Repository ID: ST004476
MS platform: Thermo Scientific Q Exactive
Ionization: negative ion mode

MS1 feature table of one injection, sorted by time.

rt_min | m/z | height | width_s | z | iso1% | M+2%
7.39 | 106.040 | 6.8e4 | 18 | - | - | -
7.40 | 94.030 | 3.6e5 | 11 | - | - | -
7.41 | 182.009 | 4.9e5 | 8 | 1 | 7 | -
7.41 | 126.905 | 3.2e5 | 8 | - | - | -
7.42 | 140.964 | 2.3e5 | 7 | - | - | -
7.42 | 118.994 | 2.0e5 | 8 | - | - | -
7.42 | 104.002 | 6.8e4 | 8 | - | - | -
7.42 | 144.028 | 5.1e4 | 26 | - | - | -
7.44 | 135.045 | 1.1e5 | 7 | - | - | -
7.44 | 231.060 | 1.0e5 | 18 | - | - | -
7.47 | 140.963 | 2.5e5 | 4 | - | - | -
7.47 | 118.993 | 2.3e5 | 4 | - | - | -
7.47 | 208.020 | 1.0e5 | 25 | - | - | -
7.47 | 188.017 | 5.0e4 | 28 | - | - | -
7.48 | 126.905 | 3.2e5 | 4 | - | - | -
7.50 | 231.981 | 6.4e4 | 26 | - | - | -
7.52 | 141.071 | 2.5e5 | 9 | - | - | -
7.52 | 119.077 | 2.5e5 | 9 | - | - | -
7.52 | 104.070 | 5.9e4 | 17 | - | - | -
7.55 | 126.905 | 3.2e5 | 4 | - | - | -
7.55 | 165.020 | 8.5e4 | 75 | - | - | -
7.56 | 140.963 | 2.3e5 | 4 | - | - | -
7.56 | 118.993 | 2.2e5 | 4 | - | - | -
7.56 | 248.973 | 8.1e4 | 34 | - | - | -
7.57 | 71.013 | 4.0e5 | 18 | - | - | -
7.58 | 161.045 | 3.6e5 | 10 | 1 | 6 | -
7.58 | 135.045 | 1.2e5 | 6 | - | - | -
7.58 | 157.976 | 4.6e4 | 60 | - | - | -
7.60 | 106.024 | 6.2e4 | 17 | - | - | -
7.62 | 348.087 | 1.3e5 | 7 | - | - | -
7.62 | 398.119 | 4.6e4 | 16 | - | - | -
7.63 | 86.025 | 1.0e5 | 40 | - | - | -
7.63 | 319.091 | 1.0e5 | 16 | - | - | -
7.65 | 135.045 | 1.1e5 | 4 | - | - | -
7.66 | 211.134 | 1.1e5 | 111 | - | - | -
7.66 | 318.096 | 1.0e5 | 9 | - | - | -
7.66 | 200.023 | 7.1e4 | 63 | - | - | -
7.66 | 171.006 | 6.4e4 | 16 | - | - | -
7.68 | 136.892 | 8.4e4 | 67 | - | - | -
7.69 | 119.077 | 2.2e5 | 7 | - | - | -
7.69 | 141.071 | 2.2e5 | 13 | - | - | -
7.69 | 135.045 | 1.1e5 | 4 | - | - | -
7.70 | 118.993 | 1.2e5 | 5 | - | - | -
7.73 | 131.083 | 4.1e5 | 20 | - | - | -
7.73 | 181.134 | 3.3e5 | 147 | - | - | -
7.73 | 126.905 | 3.2e5 | 6 | - | - | -
7.73 | 106.041 | 1.7e5 | 17 | - | - | -
7.73 | 204.970 | 1.6e5 | 44 | - | - | -
7.74 | 256.091 | 6.0e4 | 17 | - | - | -
7.74 | 237.084 | 4.6e4 | 17 | - | - | -
7.76 | 118.993 | 2.1e5 | 19 | - | - | -
7.76 | 101.981 | 1.0e5 | 40 | - | - | -
7.76 | 148.970 | 7.1e4 | 53 | - | - | -
7.78 | 183.984 | 6.1e4 | 36 | - | - | -
7.79 | 126.905 | 3.3e5 | 5 | - | - | -
7.80 | 135.045 | 1.2e5 | 14 | - | - | -
7.80 | 118.023 | 8.7e4 | 11 | - | - | -
7.81 | 181.009 | 2.4e5 | 50 | - | - | -
7.81 | 140.964 | 2.0e5 | 15 | - | - | -
7.81 | 187.109 | 1.3e5 | 18 | - | - | -
7.82 | 207.945 | 1.2e5 | 34 | - | - | -
7.83 | 147.963 | 4.8e4 | 54 | - | - | -
7.84 | 145.971 | 8.2e4 | 40 | - | - | -
7.84 | 117.004 | 5.5e4 | 135 | - | - | -
7.85 | 241.156 | 2.6e5 | 147 | - | - | -
7.85 | 212.093 | 5.7e4 | 9 | - | - | -
7.86 | 251.071 | 4.2e5 | 7 | 1 | 9 | 6
7.86 | 284.267 | 1.4e5 | 64 | - | - | -
7.86 | 188.939 | 1.1e5 | 35 | - | - | -
7.86 | 273.053 | 8.5e4 | 6 | - | - | -
7.86 | 270.942 | 5.4e4 | 40 | - | - | -
7.87 | 134.895 | 2.5e5 | 68 | - | - | -
7.87 | 119.076 | 1.8e5 | 5 | - | - | -
7.87 | 205.160 | 5.8e4 | 34 | - | - | -
7.87 | 252.930 | 5.2e4 | 40 | - | - | -
7.88 | 140.963 | 1.9e5 | 4 | - | - | -
7.88 | 162.960 | 1.6e5 | 41 | - | - | -
7.88 | 249.956 | 5.9e4 | 38 | - | - | -
7.93 | 228.932 | 8.0e4 | 37 | - | - | -
7.93 | 106.024 | 6.3e4 | 19 | - | - | -
7.93 | 258.962 | 6.2e4 | 20 | - | - | -
7.94 | 236.030 | 9.8e4 | 19 | - | - | -
7.96 | 173.984 | 5.8e4 | 16 | - | - | -
7.97 | 119.077 | 2.1e5 | 3 | - | - | -
7.98 | 88.040 | 3.4e5 | 23 | - | - | -
7.99 | 296.051 | 2.2e5 | 16 | - | - | -
7.99 | 296.942 | 1.6e5 | 23 | - | - | -
7.99 | 246.981 | 1.0e5 | 47 | - | - | -
7.99 | 318.033 | 8.9e4 | 18 | - | - | -
7.99 | 255.987 | 7.9e4 | 16 | - | - | -
8.00 | 299.026 | 1.9e5 | 19 | - | - | -
8.00 | 236.980 | 1.0e5 | 17 | - | - | -
8.00 | 148.952 | 6.8e4 | 5 | - | - | -
8.00 | 321.008 | 6.2e4 | 17 | - | - | -
8.01 | 140.963 | 1.8e5 | 8 | - | - | -
8.02 | 119.018 | 4.8e5 | 4 | - | - | -
8.02 | 111.947 | 1.2e5 | 35 | - | - | -
8.03 | 143.991 | 2.8e5 | 49 | - | - | -
8.03 | 225.994 | 5.4e4 | 32 | - | - | -
8.04 | 118.993 | 1.7e5 | 13 | - | - | -
8.04 | 235.953 | 8.4e4 | 42 | - | - | -
8.04 | 342.074 | 5.3e4 | 12 | - | - | -
8.06 | 106.025 | 5.8e4 | 10 | - | - | -
8.07 | 320.092 | 3.2e5 | 14 | 1 | 12 | -
8.07 | 131.035 | 2.6e5 | 30 | - | - | -
8.08 | 261.059 | 4.6e4 | 16 | - | - | -
8.09 | 126.905 | 3.0e5 | 4 | - | - | -
8.09 | 148.952 | 6.4e4 | 19 | - | - | -
8.10 | 241.217 | 5.8e4 | 60 | - | - | -
8.11 | 140.964 | 1.7e5 | 5 | - | - | -
8.11 | 135.045 | 1.2e5 | 10 | - | - | -
8.11 | 347.103 | 9.9e4 | 13 | - | - | -
8.13 | 240.080 | 1.6e5 | 16 | 1 | 17 | -
8.14 | 126.905 | 3.1e5 | 8 | - | - | -
8.14 | 119.076 | 2.0e5 | 5 | - | - | -
8.14 | 141.070 | 1.7e5 | 5 | - | - | -
8.15 | 144.067 | 1.1e5 | 9 | - | - | -
8.15 | 292.998 | 6.1e4 | 12 | - | - | -
8.15 | 236.953 | 5.0e4 | 24 | - | - | -
8.16 | 273.992 | 9.3e4 | 14 | - | - | -
8.18 | 119.976 | 1.4e5 | 43 | - | - | -
8.18 | 290.023 | 6.3e4 | 14 | - | - | -
8.18 | 278.013 | 4.6e4 | 11 | - | - | -
8.19 | 194.906 | 1.4e5 | 36 | - | - | -
8.19 | 105.955 | 1.4e5 | 15 | - | - | -
8.19 | 266.005 | 6.4e4 | 14 | - | - | -
8.20 | 326.109 | 4.7e4 | 9 | - | - | -
8.21 | 250.031 | 4.4e5 | 15 | 1 | 8 | -
8.21 | 253.005 | 2.2e5 | 14 | - | - | -
8.21 | 359.045 | 2.0e5 | 15 | - | - | -
8.21 | 208.020 | 1.0e5 | 17 | - | - | -
8.21 | 400.058 | 7.6e4 | 18 | - | - | -
8.21 | 332.034 | 7.0e4 | 12 | - | - | -
8.21 | 422.040 | 6.4e4 | 13 | - | - | -
8.21 | 444.022 | 5.3e4 | 12 | - | - | -
8.22 | 132.965 | 1.4e5 | 8 | - | - | -
8.22 | 105.019 | 5.2e4 | 21 | - | - | -
8.23 | 99.009 | 1.8e5 | 24 | - | - | -
8.24 | 148.906 | 1.3e5 | 10 | - | - | -
8.25 | 141.071 | 2.0e5 | 13 | - | - | -
8.26 | 118.993 | 2.2e5 | 5 | - | - | -
8.26 | 140.962 | 1.6e5 | 5 | - | - | -
8.26 | 243.179 | 6.3e4 | 63 | - | - | -
8.27 | 129.019 | 3.0e5 | 12 | - | - | -
8.27 | 145.051 | 2.0e5 | 51 | - | - | -
8.27 | 212.093 | 1.1e5 | 6 | - | - | -
8.27 | 784.149 | 8.0e4 | 5 | - | - | -
8.27 | 228.160 | 7.7e4 | 98 | - | - | -
8.27 | 288.109 | 4.6e4 | 6 | - | - | -
8.28 | 103.040 | 3.1e5 | 105 | - | - | -
8.28 | 148.906 | 1.8e5 | 2 | - | - | -
8.28 | 173.045 | 8.8e4 | 43 | - | - | -
8.28 | 256.082 | 4.6e4 | 6 | - | - | -
8.29 | 171.958 | 2.1e5 | 15 | - | - | -
8.29 | 105.955 | 1.3e5 | 13 | - | - | -
8.29 | 92.011 | 9.1e4 | 55 | - | - | -
8.29 | 177.040 | 8.7e4 | 28 | - | - | -
8.29 | 174.041 | 6.2e4 | 9 | - | - | -
8.29 | 157.872 | 5.3e4 | 18 | - | - | -
8.29 | 189.077 | 5.0e4 | 31 | - | - | -
8.30 | 173.956 | 9.1e4 | 16 | - | - | -
8.30 | 158.090 | 5.0e4 | 31 | - | - | -
8.31 | 119.017 | 4.9e5 | 6 | - | - | -
8.31 | 158.939 | 2.4e5 | 21 | - | - | -
8.31 | 215.937 | 5.2e4 | 29 | - | - | -
8.32 | 148.906 | 2.0e5 | 7 | - | - | -
8.32 | 123.946 | 9.9e4 | 13 | - | - | -
8.32 | 160.935 | 6.7e4 | 91 | - | - | -
8.32 | 161.913 | 5.7e4 | 16 | - | - | -
8.32 | 105.019 | 5.5e4 | 19 | - | - | -
8.32 | 141.030 | 4.8e4 | 38 | - | - | -
8.32 | 228.049 | 4.2e5 | 21 | - | - | -
8.32 | 99.926 | 1.9e5 | 15 | - | - | -
8.32 | 143.916 | 1.5e5 | 16 | - | - | -
8.32 | 175.061 | 9.0e4 | 23 | - | - | -
8.32 | 191.056 | 6.3e4 | 45 | - | - | -
8.33 | 135.051 | 1.6e5 | 48 | - | - | -
8.34 | 134.865 | 3.5e5 | 18 | - | - | -
8.34 | 118.993 | 3.2e5 | 11 | - | - | -
8.34 | 140.963 | 2.1e5 | 7 | - | - | -
8.34 | 155.874 | 1.5e5 | 16 | - | - | -
8.34 | 136.862 | 5.3e4 | 18 | - | - | -
8.35 | 134.866 | 2.1e5 | 19 | - | - | -
8.35 | 136.863 | 1.7e5 | 18 | - | - | -
8.35 | 310.102 | 1.6e5 | 12 | - | - | -
8.35 | 169.849 | 1.0e5 | 40 | - | - | -
8.35 | 123.858 | 9.9e4 | 7 | - | - | -
8.35 | 125.854 | 7.9e4 | 15 | - | - | -
8.35 | 506.097 | 6.6e4 | 16 | - | - | -
8.36 | 245.845 | 8.0e4 | 12 | - | - | -
8.36 | 457.155 | 7.1e4 | 8 | - | - | -
8.36 | 479.137 | 5.0e4 | 9 | - | - | -
8.37 | 245.971 | 1.1e5 | 10 | - | - | -
8.37 | 125.945 | 8.1e4 | 19 | - | - | -
8.38 | 122.025 | 3.6e5 | 11 | - | - | -
8.38 | 191.020 | 9.6e4 | 11 | - | - | -
8.38 | 484.116 | 7.9e4 | 13 | - | - | -
8.38 | 159.030 | 7.8e4 | 28 | - | - | -
8.38 | 183.970 | 5.6e4 | 9 | - | - | -
8.39 | 293.099 | 2.1e5 | 6 | 1 | 12 | -
